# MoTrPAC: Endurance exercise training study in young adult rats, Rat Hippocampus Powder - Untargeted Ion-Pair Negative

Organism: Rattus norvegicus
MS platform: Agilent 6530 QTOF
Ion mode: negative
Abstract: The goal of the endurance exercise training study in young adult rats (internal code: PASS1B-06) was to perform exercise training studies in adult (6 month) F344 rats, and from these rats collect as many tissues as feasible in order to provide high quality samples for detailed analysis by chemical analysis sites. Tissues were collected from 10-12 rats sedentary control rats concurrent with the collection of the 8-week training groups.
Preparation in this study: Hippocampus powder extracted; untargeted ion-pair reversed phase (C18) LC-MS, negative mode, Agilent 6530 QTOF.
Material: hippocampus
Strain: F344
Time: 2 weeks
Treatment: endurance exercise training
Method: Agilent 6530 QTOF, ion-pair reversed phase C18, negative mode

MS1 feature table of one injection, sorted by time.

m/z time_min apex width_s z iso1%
391.289 14.14 3.1e3 21 - -
484.277 14.14 2.9e3 16 - -
1171.057 14.14 2.2e3 15 - -
1179.061 14.14 2.1e3 18 1 57
1063.048 14.14 2.0e3 19 - -
1151.065 14.14 1.9e3 14 - -
1137.054 14.14 1.9e3 21 - -
1077.042 14.14 1.8e3 18 - -
1038.033 14.14 1.8e3 9 1 100
1027.039 14.14 1.8e3 20 - -
1198.066 14.14 1.7e3 14 - -
1173.056 14.14 1.7e3 19 - -
1154.065 14.14 1.7e3 10 - -
1105.046 14.14 1.6e3 15 - -
1125.050 14.14 1.6e3 19 - -
1096.068 14.14 1.6e3 10 - -
1055.049 14.14 1.6e3 23 1 99
1070.056 14.14 1.6e3 13 1 94
1168.061 14.14 1.6e3 10 - -
1060.054 14.14 1.5e3 5 - -
1023.044 14.14 1.3e3 18 - -
1012.050 14.14 1.3e3 7 - -
1186.074 14.14 1.2e3 13 - -
1009.056 14.14 1.2e3 9 - -
1050.035 14.16 1.6e3 9 - -
1015.013 14.16 1.5e3 9 - -
1193.055 14.18 1.9e3 15 - -
1160.068 14.18 1.6e3 7 - -
1053.041 14.18 1.4e3 21 - -
1147.016 14.19 2.3e3 28 - -
1024.041 14.19 1.7e3 19 - -
1069.010 14.19 1.7e3 12 - -
1018.034 14.19 1.6e3 14 - -
316.912 14.19 1.5e3 9 - -
826.761 14.21 4.1e3 10 - -
1167.016 14.21 2.5e3 10 - -
1127.007 14.21 1.9e3 16 - -
1057.008 14.21 1.6e3 28 - -
958.998 14.21 1.3e3 17 - -
975.003 14.21 1.3e3 13 - -
467.274 14.23 4.0e3 21 - -
911.739 14.23 3.8e3 10 - -
1179.008 14.23 2.3e3 6 1 101
1141.027 14.23 2.2e3 12 - -
1175.024 14.23 2.2e3 9 - -
1133.021 14.23 2.1e3 23 - -
1156.029 14.23 2.0e3 20 - -
1099.019 14.23 2.0e3 8 - -
1162.030 14.23 1.9e3 24 - -
1020.019 14.23 1.8e3 29 - -
1084.027 14.23 1.7e3 10 - -
1024.013 14.23 1.7e3 24 1 101
1126.034 14.23 1.5e3 8 - -
387.015 14.23 1.4e3 10 - -
1001.015 14.23 1.4e3 33 - -
965.000 14.23 1.4e3 5 - -
1030.022 14.23 1.4e3 8 - -
1036.026 14.23 1.3e3 8 - -
978.027 14.23 1.3e3 8 - -
572.292 14.24 4.0e3 6 - -
1143.014 14.24 2.4e3 23 - -
1136.019 14.24 2.3e3 10 - -
1189.013 14.24 2.2e3 26 - -
1157.015 14.24 2.2e3 23 - -
1144.032 14.24 2.1e3 10 - -
112.982 14.24 2.0e3 7 - -
1135.009 14.24 1.9e3 18 - -
1014.997 14.24 1.8e3 23 - -
1141.001 14.24 1.8e3 9 - -
1045.008 14.24 1.8e3 20 - -
1042.016 14.24 1.8e3 18 1 88
997.001 14.24 1.6e3 10 - -
978.007 14.24 1.6e3 7 - -
143.988 14.24 1.5e3 10 - -
1053.000 14.24 1.4e3 9 - -
991.000 14.24 1.3e3 8 - -
115.918 14.24 1.2e3 10 - -
717.395 14.26 2.4e3 5 1 51
1187.022 14.26 2.3e3 20 - -
1108.027 14.26 2.2e3 10 - -
1093.017 14.26 2.2e3 22 1 105
1097.018 14.26 2.1e3 20 - -
1112.039 14.26 2.0e3 9 - -
1012.015 14.26 1.9e3 10 - -
1126.015 14.26 1.9e3 27 - -
1029.006 14.26 1.9e3 10 - -
981.995 14.26 1.7e3 6 - -
992.012 14.26 1.6e3 30 1 80
1060.032 14.26 1.6e3 9 - -
1030.998 14.26 1.5e3 26 - -
1156.057 14.26 1.5e3 27 - -
961.014 14.26 1.5e3 15 1 89
1006.994 14.26 1.4e3 7 - -
415.342 14.26 1.3e3 10 - -
468.272 14.28 2.6e3 29 - -
1161.021 14.28 2.1e3 10 - -
1052.020 14.28 2.1e3 30 - -
486.862 14.28 2.0e3 10 - -
1195.026 14.28 2.0e3 9 - -
1070.032 14.28 2.0e3 14 - -
494.317 14.28 1.9e3 10 - -
1112.020 14.28 1.9e3 26 - -
1115.013 14.28 1.9e3 31 1 98
1034.013 14.28 1.9e3 30 - -
1165.023 14.28 1.8e3 18 - -
1102.030 14.28 1.8e3 4 - -
1026.020 14.28 1.8e3 12 - -
1066.017 14.28 1.7e3 29 1 99
1096.029 14.28 1.6e3 20 - -
1148.043 14.28 1.5e3 8 - -
1142.040 14.28 1.5e3 11 - -
1028.028 14.28 1.5e3 9 - -
632.259 14.28 1.4e3 5 - -
971.015 14.28 1.3e3 9 - -
1017.003 14.28 1.3e3 11 - -
966.026 14.28 1.3e3 16 - -
974.020 14.28 1.2e3 12 - -
1019.015 14.28 1.2e3 17 - -
484.264 14.29 4.3e3 26 1 26
598.330 14.29 2.6e3 5 - -
1191.025 14.29 2.3e3 12 1 79
1158.028 14.29 2.2e3 18 1 77
1184.024 14.29 2.2e3 26 1 93
1121.018 14.29 2.0e3 20 1 86
1100.028 14.29 2.0e3 12 - -
1048.022 14.29 1.9e3 34 1 81
1168.030 14.29 1.9e3 23 - -
1197.029 14.29 1.9e3 12 - -
1181.025 14.29 1.8e3 15 1 85
1098.044 14.29 1.8e3 15 - -
1022.018 14.29 1.8e3 13 - -
1079.014 14.29 1.8e3 10 - -
434.275 14.29 1.7e3 5 - -
1011.007 14.29 1.7e3 8 - -
1056.034 14.29 1.7e3 9 - -
498.281 14.29 1.5e3 9 - -
542.299 14.29 1.5e3 10 - -
1058.029 14.29 1.5e3 7 - -
977.020 14.29 1.4e3 7 - -
972.011 14.29 1.4e3 20 - -
984.998 14.29 1.3e3 7 1 91
574.291 14.29 1.3e3 15 - -
957.007 14.29 1.2e3 12 - -
472.248 14.31 3.0e3 12 - -
1173.021 14.31 2.1e3 6 - -
1176.020 14.31 2.1e3 32 1 103
1124.029 14.31 2.1e3 12 - -
1086.025 14.31 2.0e3 27 1 101
1109.012 14.31 2.0e3 28 - -
1038.012 14.31 1.9e3 30 - -
1089.007 14.31 1.9e3 18 - -
1077.014 14.31 1.9e3 24 - -
1010.021 14.31 1.8e3 36 - -
1105.020 14.31 1.8e3 8 - -
1188.040 14.31 1.8e3 4 - -
1072.019 14.31 1.8e3 22 - -
1059.013 14.31 1.7e3 14 - -
1140.042 14.31 1.7e3 7 - -
1101.014 14.31 1.7e3 24 - -
1114.031 14.31 1.7e3 13 - -
1190.032 14.31 1.6e3 33 - -
1092.032 14.31 1.6e3 12 - -
990.017 14.31 1.6e3 30 - -
471.991 14.31 1.4e3 4 - -
474.963 14.31 1.4e3 7 - -
1079.028 14.31 1.4e3 9 - -
969.007 14.31 1.2e3 13 - -
1128.022 14.33 2.1e3 28 - -
1154.023 14.33 2.0e3 26 1 102
1164.027 14.33 1.9e3 30 - -
586.313 14.33 1.7e3 10 - -
1099.011 14.33 1.5e3 11 - -
976.021 14.33 1.3e3 5 - -
916.015 14.33 1.3e3 8 - -
407.251 14.33 1.3e3 9 - -
1054.024 14.34 1.9e3 31 - -
1031.034 14.34 1.5e3 17 1 102
605.041 14.36 6.3e3 10 - -
599.093 14.36 2.3e3 8 - -
580.335 14.36 2.1e3 11 - -
1026.998 14.36 1.5e3 12 - -
964.998 14.36 1.2e3 17 - -
678.451 14.38 5.8e3 7 - -
79.957 14.38 1.7e3 7 - -
1090.036 14.39 2.1e3 6 - -
514.117 14.41 6.5e3 7 - -
328.134 14.41 6.3e3 8 - -
692.441 14.41 6.3e3 6 1 46
775.449 14.41 4.2e3 8 - -
365.062 14.41 4.1e3 7 - -
517.092 14.41 4.1e3 7 - -
674.405 14.41 3.8e3 7 - -
1096.323 14.41 3.4e3 7 - -
893.169 14.41 3.3e3 8 - -
1012.354 14.41 3.0e3 7 - -
596.119 14.41 2.8e3 8 - -
519.296 14.41 2.5e3 7 - -
593.144 14.41 2.4e3 8 - -
555.388 14.41 2.0e3 9 - -
1011.729 14.41 1.9e3 6 - -
1181.297 14.41 1.9e3 7 - -
602.067 14.41 1.5e3 7 - -
994.998 14.41 1.3e3 19 - -
598.293 14.42 4.0e3 9 1 41
496.296 14.42 2.7e3 15 - -
690.017 14.42 2.5e3 5 - -
670.249 14.42 2.5e3 4 - -
379.146 14.42 2.4e3 5 - -
978.144 14.42 2.4e3 8 - -
1130.028 14.42 2.2e3 22 - -
996.020 14.42 1.5e3 29 - -
387.015 14.42 1.2e3 6 - -
938.006 14.42 1.2e3 24 - -
382.121 14.44 6.3e3 10 - -
1106.020 14.44 2.1e3 24 - -
774.994 14.44 2.1e3 4 - -
1151.008 14.44 1.7e3 13 - -
1175.018 14.44 1.7e3 17 - -
1078.022 14.44 1.7e3 10 - -
1006.016 14.44 1.7e3 26 - -
1050.020 14.44 1.7e3 17 1 89
1094.025 14.44 1.7e3 9 - -
857.988 14.44 1.6e3 4 - -
1136.019 14.44 1.6e3 13 - -
1127.025 14.44 1.5e3 7 - -
552.071 14.44 1.5e3 4 - -
1169.007 14.44 1.4e3 11 - -
1067.004 14.44 1.4e3 13 - -
485.268 14.44 1.4e3 12 - -
1018.008 14.44 1.4e3 14 - -
955.992 14.44 1.3e3 12 - -
1035.008 14.44 1.3e3 10 - -
584.314 14.46 4.9e3 6 - -
540.290 14.46 4.8e3 6 - -
628.340 14.46 4.1e3 8 1 38
475.307 14.46 3.2e3 6 - -
494.313 14.46 2.6e3 6 - -
672.365 14.46 2.6e3 8 - -
1186.025 14.46 2.2e3 14 - -
1082.024 14.46 2.1e3 33 - -
467.095 14.46 2.1e3 6 - -
1166.024 14.46 2.0e3 20 - -
1104.018 14.46 2.0e3 12 - -
1064.011 14.46 2.0e3 21 - -
1060.023 14.46 1.9e3 13 - -
1142.023 14.46 1.8e3 29 - -
1159.020 14.46 1.7e3 11 1 99
412.307 14.46 1.7e3 5 - -
1044.017 14.46 1.6e3 13 - -
1136.034 14.46 1.6e3 13 - -
1092.015 14.46 1.5e3 11 - -
1053.014 14.46 1.4e3 13 - -
1019.004 14.46 1.4e3 11 - -
1069.010 14.46 1.3e3 13 - -
1025.003 14.46 1.3e3 14 - -
1026.022 14.46 1.2e3 8 - -
503.369 14.47 3.6e3 7 1 37
1088.025 14.47 1.9e3 24 - -
1130.014 14.47 1.9e3 11 - -
716.391 14.47 1.9e3 7 1 46
1152.028 14.47 1.9e3 21 - -
1124.013 14.47 1.8e3 12 - -
1132.028 14.47 1.8e3 25 - -
1116.027 14.47 1.8e3 19 - -
952.008 14.47 1.8e3 13 1 45
1182.021 14.47 1.6e3 13 - -
1079.010 14.47 1.6e3 9 - -
1012.012 14.47 1.5e3 11 1 69
1055.009 14.47 1.5e3 15 - -
1036.015 14.47 1.5e3 8 - -
1119.024 14.47 1.4e3 17 - -
1039.012 14.47 1.4e3 6 - -
542.298 14.47 1.3e3 14 - -
1062.991 14.47 1.3e3 11 - -
874.003 14.47 1.2e3 10 - -
872.006 14.49 2.7e3 6 - -
1122.016 14.49 1.9e3 10 - -
1198.032 14.49 1.9e3 8 - -
1042.003 14.49 1.9e3 9 1 67
1062.013 14.49 1.9e3 32 - -
1108.023 14.49 1.9e3 18 - -
982.008 14.49 1.8e3 12 - -
1144.024 14.49 1.8e3 13 - -
1100.018 14.49 1.5e3 23 - -
1008.014 14.49 1.5e3 9 - -
964.008 14.49 1.5e3 29 - -
472.328 14.49 1.4e3 7 - -
973.014 14.49 1.4e3 12 - -
1021.013 14.49 1.2e3 16 - -
389.298 14.51 5.4e3 29 1 36
511.277 14.51 2.6e3 6 - -
1192.017 14.51 2.3e3 17 - -
1056.018 14.51 2.0e3 8 - -
632.259 14.51 2.0e3 7 - -
1172.017 14.51 1.9e3 11 - -
1068.015 14.51 1.8e3 19 - -
1168.011 14.51 1.8e3 10 - -
1096.010 14.51 1.7e3 12 - -
1084.018 14.51 1.7e3 18 - -
1146.024 14.51 1.5e3 14 - -
966.005 14.51 1.5e3 13 - -
970.005 14.51 1.2e3 14 1 69
988.021 14.51 1.2e3 25 - -
983.975 14.52 4.8e3 29 1 35
388.236 14.52 2.2e3 5 - -
1070.014 14.52 2.0e3 23 1 80
1138.022 14.52 2.0e3 16 - -
1194.022 14.52 1.9e3 18 - -
1150.022 14.52 1.9e3 11 - -
1152.007 14.52 1.6e3 8 - -
1110.039 14.52 1.6e3 17 - -
1002.005 14.52 1.6e3 7 - -
1167.019 14.52 1.4e3 13 - -
1099.030 14.52 1.3e3 18 - -
968.018 14.52 1.2e3 21 - -
966.996 14.52 1.2e3 6 - -
489.352 14.54 2.9e3 10 - -
886.020 14.54 2.8e3 5 - -
1040.020 14.54 2.0e3 22 - -
574.295 14.54 2.0e3 12 - -
540.283 14.54 2.0e3 6 - -
555.299 14.54 1.8e3 6 - -
1134.022 14.54 1.8e3 20 - -
1058.020 14.54 1.8e3 26 1 57
1170.033 14.54 1.7e3 22 - -
1028.011 14.54 1.5e3 26 - -
467.279 14.54 1.5e3 6 - -
1016.015 14.54 1.5e3 22 - -
932.006 14.54 1.4e3 10 - -
1050.010 14.54 1.3e3 22 - -
1021.590 14.56 4.4e3 8 1 52
544.267 14.56 2.9e3 25 - -
1102.015 14.56 2.1e3 19 - -
1044.004 14.56 1.7e3 6 - -
978.008 14.56 1.4e3 13 - -
1097.002 14.56 1.4e3 7 - -
573.365 14.56 1.3e3 7 - -
1160.040 14.57 2.0e3 14 - -
542.307 14.57 2.0e3 26 - -
477.302 14.57 1.4e3 14 - -
994.018 14.57 1.4e3 16 - -
572.297 14.59 6.4e3 22 - -
1024.565 14.59 5.8e3 8 1 63
980.540 14.59 3.7e3 8 1 57
977.565 14.59 2.1e3 9 1 59
1180.023 14.59 1.8e3 23 1 72
498.288 14.59 1.7e3 11 - -
495.308 14.59 1.5e3 14 - -
993.994 14.59 1.4e3 8 - -
1010.001 14.59 1.2e3 8 - -
572.312 14.61 5.8e3 12 - -
632.281 14.61 2.1e3 23 - -
1114.031 14.61 1.7e3 16 - -
112.986 14.61 1.7e3 15 - -
1070.034 14.61 1.6e3 15 - -
1062.031 14.61 1.6e3 11 - -
1112.036 14.61 1.6e3 14 - -
1188.047 14.61 1.5e3 12 - -
1128.042 14.61 1.5e3 8 - -
1041.024 14.61 1.3e3 9 - -
1064.034 14.61 1.3e3 16 - -
1024.032 14.61 1.2e3 9 - -
481.286 14.62 6.6e3 5 1 43
577.362 14.62 4.9e3 5 - -
936.515 14.62 2.7e3 9 - -
892.492 14.62 1.9e3 7 - -
933.539 14.62 1.8e3 9 - -
543.355 14.62 1.8e3 5 - -
112.983 14.62 1.6e3 13 - -
571.286 14.62 1.4e3 8 - -
956.000 14.62 1.4e3 8 - -
727.571 14.62 1.3e3 8 - -
390.284 14.64 4.5e3 6 - -
1090.014 14.64 1.8e3 23 - -
512.314 14.64 1.4e3 11 - -
374.163 14.64 1.2e3 5 - -
889.515 14.64 1.2e3 8 - -
496.305 14.66 5.0e3 13 - -
227.201 14.66 4.7e3 7 - -
130.943 14.66 4.3e3 32 - -
518.268 14.66 2.4e3 6 - -
505.341 14.66 2.3e3 11 - -
824.555 14.66 2.3e3 7 - -
1184.042 14.66 1.6e3 13 - -
498.297 14.66 1.5e3 8 - -
1178.049 14.66 1.5e3 14 - -
1092.031 14.66 1.5e3 13 - -
1134.039 14.66 1.4e3 12 - -
1146.036 14.66 1.4e3 23 - -
1192.050 14.66 1.3e3 8 - -
1002.026 14.66 1.3e3 8 - -
566.101 14.67 5.8e3 10 1 32
702.297 14.67 4.7e3 8 - -
557.428 14.67 4.3e3 8 1 31
623.345 14.67 4.2e3 7 1 48
931.465 14.67 4.0e3 9 - -
736.057 14.67 3.8e3 10 1 28
645.325 14.67 3.7e3 8 - -
590.251 14.67 3.4e3 11 - -
954.450 14.67 3.1e3 5 1 42
